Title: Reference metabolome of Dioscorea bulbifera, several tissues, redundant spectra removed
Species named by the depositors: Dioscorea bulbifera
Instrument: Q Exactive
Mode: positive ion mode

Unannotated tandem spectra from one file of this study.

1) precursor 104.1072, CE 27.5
58.0658:590
60.0815:5688
69.9030:1240
104.1073:10000

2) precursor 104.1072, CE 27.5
58.0659:550
59.0737:160
60.0815:5298
104.1073:10000

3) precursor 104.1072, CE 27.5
58.0659:870
59.0737:220
60.0816:7280
104.1073:10000

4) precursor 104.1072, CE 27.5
58.0659:790
59.0737:210
60.0815:6470
104.1072:10000

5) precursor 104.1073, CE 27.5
58.0659:610
59.0737:180
60.0815:5850
104.1072:10000

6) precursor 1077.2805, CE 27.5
98.9756:1710
116.9860:1240
170.9962:1310
189.0067:1970
201.0066:2700
219.0170:2561
237.0064:2170
255.0171:3069
261.0278:4060
273.0276:3589
279.0388:2061
321.0493:1370
393.0480:1379
411.0589:1770
429.0699:4419
453.0693:1331
717.1533:2539
735.1639:10000

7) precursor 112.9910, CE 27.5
54.0346:600
55.0187:340
56.9655:6138
57.0343:720
69.0342:560
70.0658:400
71.9409:10000
72.9377:1320
81.0453:1290
85.0289:360
89.0076:600
89.9512:1270
90.9480:470
95.0130:410
95.0608:370
98.0127:460
100.0246:830
111.0292:340

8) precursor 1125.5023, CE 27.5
425.1629:560
426.1689:470
439.1355:900
441.1920:2170
453.1520:1060
454.1581:360
467.1712:1680
468.1782:850
469.1878:720
481.1470:840
496.1715:750
555.2230:2030
583.2178:6499
584.2209:630
615.2438:700
642.2308:460
643.2383:10000
644.2406:910

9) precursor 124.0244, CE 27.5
100.0248:130
101.0086:1410
101.0254:320
102.0221:180
119.0190:10000
120.0198:660
120.0313:100

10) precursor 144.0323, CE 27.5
56.9655:830
60.9585:3350
71.0499:570
75.9454:660
99.0443:1110
102.0095:770
102.0224:470
102.9685:8760
103.0060:1870
119.0191:2510
120.0199:7148
120.9790:7271
121.0165:10000
138.0305:3059
138.0428:780
138.9892:3469
139.0266:3250
144.0316:1500

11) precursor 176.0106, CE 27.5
74.9530:110
85.0584:120
132.0209:10000
133.0250:140
176.0108:1639

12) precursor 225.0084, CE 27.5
56.9656:2090
84.9602:2371
98.9756:1960
101.0085:1180
116.9861:1949
119.0190:7129
134.9966:1541
137.0293:3169
142.0345:1070
158.9985:450
160.0455:430
177.0092:10000
178.0103:780
182.9967:640
201.0071:2111
217.0403:900
219.0196:8491
220.0211:1060

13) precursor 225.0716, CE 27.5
56.9656:1070
84.9602:1440
98.9756:870
101.0085:750
116.9860:840
119.0190:6021
134.9969:1030
137.0293:2290
142.0347:480
153.0086:430
158.9981:410
177.0093:10000
178.0102:940
182.9967:560
201.0073:1670
217.0405:1120
219.0196:9199
220.0204:1630

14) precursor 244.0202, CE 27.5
56.9655:1394
98.9757:1952
116.9860:2191
119.0190:4382
120.0198:2191
134.9964:1992
137.0294:1713
138.0303:1116
161.0292:837
177.0093:3069
178.0101:9443
179.0067:2351
218.0407:1514
219.0197:1913
220.0208:10000
221.0174:3467
226.0095:916
244.0202:2908

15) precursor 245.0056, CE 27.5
56.9656:10000
98.9757:6509
101.0087:2871
116.9860:5972
119.0190:8638
131.0190:2209
133.0345:2810
134.9963:3740
142.9648:2080
145.0342:2209
155.0186:2070
157.0345:2190
161.0291:2700
173.0294:2390
185.0294:6631
188.9704:7002
197.0292:2729
206.9811:5239

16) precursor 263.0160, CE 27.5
70.0694:1070
70.0735:1420
97.0291:620
101.0087:2111
113.0086:520
119.0189:3799
131.0018:640
131.0186:2590
133.0345:1331
137.0296:450
143.0187:3040
145.0342:1030
155.0189:1340
161.0293:10000
173.0292:3311
191.0402:1970
203.0386:680
263.0160:1550

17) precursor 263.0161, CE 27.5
119.0189:4910
131.0187:5332
133.0348:4309
143.0190:4680
161.0298:7148
173.0296:3611
263.0158:10000

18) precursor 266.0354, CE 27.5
101.0086:230
119.0190:1130
134.9984:100
137.0294:370
158.9983:130
177.0093:2390
201.0088:140
217.0406:370
219.0197:2710
220.0206:140
225.0083:250
243.0191:890
261.0302:10000
262.0320:350

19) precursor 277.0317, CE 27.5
69.8850:10000
69.8891:3350
131.0020:2881
133.0345:8750
151.0450:2180
159.0498:2830
161.0293:1980
245.0502:5732
277.0307:6152

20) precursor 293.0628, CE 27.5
56.9654:770
98.9755:780
116.9861:500
119.0191:1801
128.9855:650
131.0186:620
143.0192:1990
145.0342:1270
149.0121:560
155.0189:470
161.0296:3469
161.9947:500
173.0295:1310
175.0475:460
191.0400:780
203.0394:1170
251.0432:630
293.0630:10000

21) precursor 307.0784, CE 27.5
56.9654:1190
98.9754:930
112.9913:4751
119.0187:960
131.0014:6802
133.0347:1090
135.0319:1580
149.0118:3030
161.0472:490
173.0277:410
175.0284:640
179.0580:700
193.0379:1320
211.0482:910
247.0480:660
249.0643:2710
275.0445:1210
307.0780:10000

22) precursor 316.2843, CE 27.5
92.0260:1713
93.0338:1595
121.0283:1206
151.0387:739
153.0178:9067
201.0541:934
203.0333:817
217.0490:1478
218.0569:662
228.0410:1907
229.0489:2490
245.0438:1985
246.0517:1674
257.0437:1713
273.0385:1674
274.0463:3425
285.0385:2490
302.0412:10000

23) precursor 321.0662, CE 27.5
101.0087:2539
112.9912:1810
115.0242:1500
119.0190:10000
131.0016:3020
131.0186:1639
133.0345:3501
137.0293:2159
149.0119:1750
161.0293:1760
187.0086:3679
189.0241:1689
191.0400:1400
205.0189:1300
215.0033:4109
229.0191:1890
233.0503:1670
247.0297:6860

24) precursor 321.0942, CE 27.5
56.9656:2330
98.9755:1447
112.9911:7035
119.0190:2938
131.0015:10000
131.0171:1404
133.0345:3675
149.0120:4834
161.0292:1245
193.0382:2924
211.0485:2431
219.0708:1982
221.0501:1664
231.0711:2258
245.0502:1968
261.0278:2316
289.0217:2345
307.0319:1231

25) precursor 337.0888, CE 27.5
56.9654:840
70.9812:320
98.9753:1331
112.9911:570
116.9859:800
128.9858:580
131.0013:920
146.9961:470
149.0118:500
173.0122:260
174.9915:770
189.0084:280
193.0027:550
217.0022:360
219.0178:300
237.0281:580
263.0074:370
337.0886:10000

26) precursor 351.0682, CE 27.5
56.9656:1880
98.9757:3579
110.9754:820
112.9910:1639
116.9860:1920
131.0016:3130
147.0500:800
149.0116:1510
161.0120:1070
170.9960:830
189.0606:1000
201.0606:1190
219.0172:1240
235.0489:1630
249.0281:1770
261.0269:1270
291.0920:3240
351.0680:10000

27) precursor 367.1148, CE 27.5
62.9822:90
100.9277:50
104.9926:1940
120.9663:3740
175.0364:720
186.9951:1250
200.8644:60
202.9691:3811
203.0667:70
203.9729:90
220.8971:100
267.9785:50
268.9986:140
284.9722:490
321.1085:90
339.1194:930
340.1242:70
367.1148:10000

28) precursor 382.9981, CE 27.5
56.9656:1000
98.9756:6929
116.9860:7061
134.9963:4971
140.0015:270
153.0068:840
158.0123:280
234.9978:220
240.9858:510
258.9973:5649
259.9991:360
277.0078:10000
278.0096:590
282.0130:350
282.9985:270
300.0234:540
301.0089:510
302.0102:190

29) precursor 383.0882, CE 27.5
98.2064:110
107.0855:50
375.0578:50
383.0885:10000

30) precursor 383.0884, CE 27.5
67.0548:540
69.3939:330
83.3042:450
92.8407:340
100.4489:330
133.5671:390
383.0881:10000

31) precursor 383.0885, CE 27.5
62.9501:120
67.0549:240
72.0813:300
109.1003:130
229.2771:190
383.0885:10000

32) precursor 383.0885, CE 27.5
67.0549:80
70.0426:180
70.0468:110
124.8810:50
141.9157:50
215.9521:50
338.9431:60
383.0884:10000

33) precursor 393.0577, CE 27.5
56.9655:6396
56.9698:2081
77.9116:2211
85.0290:3391
93.9982:2446
98.9756:3391
110.9755:3005
119.0191:2382
133.0349:3647
163.0395:4355
170.9963:2769
213.0331:3906
219.0715:6182
237.0073:10000
255.0168:4033
291.0012:2554
393.0554:8818

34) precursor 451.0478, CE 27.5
56.9656:100
66.9332:100
349.0839:110
391.0264:120
451.0478:10000

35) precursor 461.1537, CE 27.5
56.9656:890
98.9758:850
112.9912:5688
131.0015:10000
149.0120:4619
163.0389:1260
175.0276:1310
193.0381:3850
194.0127:730
211.0483:3069
219.0540:650
221.0334:680
237.0639:600
249.0638:1570
265.0590:5488
283.0697:7441
307.0698:2230
325.0799:9761

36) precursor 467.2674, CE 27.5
56.9650:2070
71.0497:120
71.9526:230
72.9597:150
81.0699:100
223.0991:310
235.1000:240
241.1109:2981
253.1108:5610
259.1214:4231
264.1265:250
271.1213:10000
272.1239:220
276.1270:230
282.1375:280
289.1314:520
294.1373:1470
467.2679:930

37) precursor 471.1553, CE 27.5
98.9757:570
112.9912:390
131.0014:620
133.0345:1120
159.0501:540
173.0295:520
219.0713:1260
221.0502:850
231.0709:1379
237.0275:470
245.0506:1420
255.0708:530
273.0812:480
321.1026:10000
322.1053:480
337.0804:620
339.1139:970
355.0896:480

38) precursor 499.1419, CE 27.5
98.9756:1820
116.9858:810
119.0189:1180
143.0188:770
145.0354:1429
155.0187:1130
161.0291:1030
173.0293:2000
174.9913:1490
185.0294:1750
193.0015:1550
201.0071:1010
217.0023:770
217.0206:1591
219.0171:1490
245.0504:4070
261.0280:1281
499.1449:10000

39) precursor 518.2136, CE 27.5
70.0658:1770
151.0387:1350
160.0752:1170
166.0861:4690
219.1012:1740
220.0966:2749
241.0973:1200
243.1124:1100
246.0755:1110
269.0923:1650
283.1069:1070
287.1024:1660
301.1179:2981
303.1334:4399
311.1023:1530
329.1127:10000
347.1234:3450
361.1388:8540

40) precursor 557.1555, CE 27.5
119.0190:3521
143.0188:1960
145.0359:1689
155.0186:1360
161.0294:3059
163.0386:7290
169.0344:2820
173.0293:3020
185.0293:4180
187.0449:3049
197.0291:2200
215.0398:2300
221.0297:1980
245.0503:10000
275.0606:9512
305.0713:1899
365.0925:1360
437.0925:4609

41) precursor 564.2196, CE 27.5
71.0498:330
85.0289:500
181.0646:140
195.0806:130
198.0675:150
213.0904:330
241.0856:5020
242.0889:160
256.1091:10000
257.1124:250
298.2375:120
317.0651:260

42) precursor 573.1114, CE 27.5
56.9655:5732
98.9756:6748
116.9860:4009
143.0014:3430
161.0119:3931
170.9962:3799
189.0068:5449
201.0068:6211
219.0169:5020
237.0066:4160
255.0170:5708
261.0279:8042
273.0277:7041
279.0387:4270
321.0487:4460
411.0586:3789
429.0701:10000
453.0698:9380

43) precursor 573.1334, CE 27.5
56.9655:3870
98.9756:6958
116.9861:3840
143.0014:3911
161.0120:3181
170.9963:3650
189.0068:4221
201.0067:6431
219.0169:4900
255.0171:3979
261.0279:10000
273.0276:5122
279.0389:4929
291.0379:4221
321.0489:5742
429.0701:7910
453.0699:7549
497.1175:3181

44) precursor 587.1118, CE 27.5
56.9655:2849
98.9756:7280
116.9860:5391
128.9858:3440
146.9962:2771
158.9963:3401
161.0121:2520
170.9960:3010
177.0067:3401
189.0068:4390
201.0068:7681
219.0172:6509
237.0276:2400
243.0172:2629
261.0278:10000
279.0381:5039
321.0485:4060
555.0856:3879

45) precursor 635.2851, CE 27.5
92.9093:140
115.9983:160
211.8785:150
228.0512:160
324.8935:150
383.6589:160
403.1953:180
431.1854:490
445.2040:500
547.2689:270
575.2622:1060
617.4771:190
625.0886:180
635.2852:10000

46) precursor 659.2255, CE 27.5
57.0706:1971
73.9247:1832
79.0549:3206
81.0705:2749
89.0503:1730
89.0601:3232
93.0702:2354
107.0861:1896
133.0865:2239
133.1000:1680
181.8197:1870
357.7257:1755
659.2228:10000

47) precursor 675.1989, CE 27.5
133.0345:1470
155.0188:500
159.0501:610
161.0294:490
163.0385:580
171.0498:480
173.0291:650
197.0292:440
219.0711:1680
221.0503:890
231.0712:1980
245.0504:1880
255.0710:780
273.0818:710
321.1028:10000
322.1048:450
339.1160:750
675.1953:720

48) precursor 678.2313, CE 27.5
81.0704:210
119.0491:440
123.0441:2130
135.0439:190
139.0388:240
147.0438:1450
149.0594:230
151.0388:7720
163.0386:300
165.0546:890
177.0545:600
219.1013:10000
220.1044:260
313.1177:500
314.1212:560
371.1484:3889
373.1388:1200
374.1421:1110

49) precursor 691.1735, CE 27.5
56.9655:1680
98.9756:3000
112.9911:3291
116.9861:2230
131.0015:7910
149.0119:7700
173.0121:3440
177.0070:1331
191.0224:3789
193.0380:1790
219.0174:3169
233.0332:1250
237.0278:5762
281.0533:1270
337.0797:10000
355.0910:7529
673.1646:1250
691.1740:2581

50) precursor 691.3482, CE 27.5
225.1392:220
251.0808:230
417.1699:320
418.1783:230
431.1909:180
432.1909:200
433.2019:580
447.2203:820
475.2125:2280
476.2189:450
503.2053:220
535.2327:1310
547.2322:240
562.2608:500
590.2465:220
622.2780:10000
623.2811:900
691.3463:450

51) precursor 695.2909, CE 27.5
249.1020:1310
265.0967:1230
278.1042:1160
279.1125:2350
293.1276:2410
307.1073:1230
325.1174:1541
339.1334:4431
351.0974:1810
353.1492:1400
366.1204:2400
398.1474:1350
399.1544:10000
505.1832:1260
506.1914:1420
538.2174:6812
539.2241:1120
556.2277:2271

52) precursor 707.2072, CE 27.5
119.0190:1130
143.0187:1110
145.0345:560
155.0186:700
161.0293:1851
173.0294:1801
185.0293:3320
197.0292:1190
203.0397:1090
215.0397:930
227.0397:820
245.0503:10000
257.0501:560
263.0608:1270
275.0606:1220
305.0711:1060
365.0926:4080
425.1134:3511

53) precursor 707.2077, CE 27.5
119.0190:1050
131.0189:610
143.0188:1390
145.0344:620
155.0186:760
161.0294:1610
173.0293:1500
185.0293:3110
197.0294:1300
203.0397:1160
215.0398:900
227.0396:820
245.0503:10000
263.0608:1390
275.0606:1100
305.0713:1140
365.0923:4131
425.1133:3501

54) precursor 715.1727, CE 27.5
98.9756:2419
112.9910:2190
116.9860:1370
131.0014:3569
149.0118:2321
158.9962:1000
173.0120:1680
191.0224:1680
201.0064:1140
219.0173:2900
237.0278:3730
261.0274:1050
293.0542:1281
337.0797:6040
355.0904:5332
373.0565:10000
397.1010:4319
417.0461:1340

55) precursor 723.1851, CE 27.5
98.9756:2839
116.9859:1520
128.9857:1190
158.9962:1630
170.9962:1670
177.0067:1379
189.0067:1730
201.0066:4690
219.0171:3770
237.0276:1420
243.0172:2070
261.0276:8779
279.0382:4470
291.0381:1570
321.0484:3250
381.0695:2290
399.0801:2469
441.0908:10000

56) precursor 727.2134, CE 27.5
383.0885:10000
384.0924:380

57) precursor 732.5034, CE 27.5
55.0550:240
56.0503:450
57.0707:230
60.0451:7378
67.0549:350
69.0705:350
79.0546:300
81.0705:400
83.0861:330
93.0705:230
95.0860:340
119.0857:250
264.2677:210
270.2787:240
282.2785:1210
300.2891:1281
318.2997:10000
319.3030:300

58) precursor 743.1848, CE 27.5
119.0192:1290
143.0185:1230
145.0340:740
155.0184:1240
161.0295:1650
167.0190:630
173.0293:1870
185.0293:3340
197.0296:1310
203.0399:920
215.0401:760
245.0504:10000
263.0611:1190
275.0611:1050
305.0712:990
365.0922:3269
401.0693:2690
425.1133:3320

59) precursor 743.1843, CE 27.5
98.9759:840
119.0191:1270
143.0187:1340
155.0190:900
161.0295:1830
173.0293:2050
185.0294:3730
197.0297:1010
203.0396:890
215.0399:730
239.0165:750
245.0504:10000
263.0602:1180
275.0622:1060
305.0714:1080
365.0919:3250
401.0681:3359
425.1140:3789

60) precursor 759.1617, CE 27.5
98.9756:4819
110.9754:1639
116.9860:2180
128.9858:2190
158.9962:2170
170.9962:3201
177.0067:1570
189.0067:3411
201.0067:4890
219.0172:4050
237.0277:2150
243.0173:2200
261.0277:8452
279.0382:4490
321.0486:3330
381.0697:1820
417.0463:8628
441.0909:10000
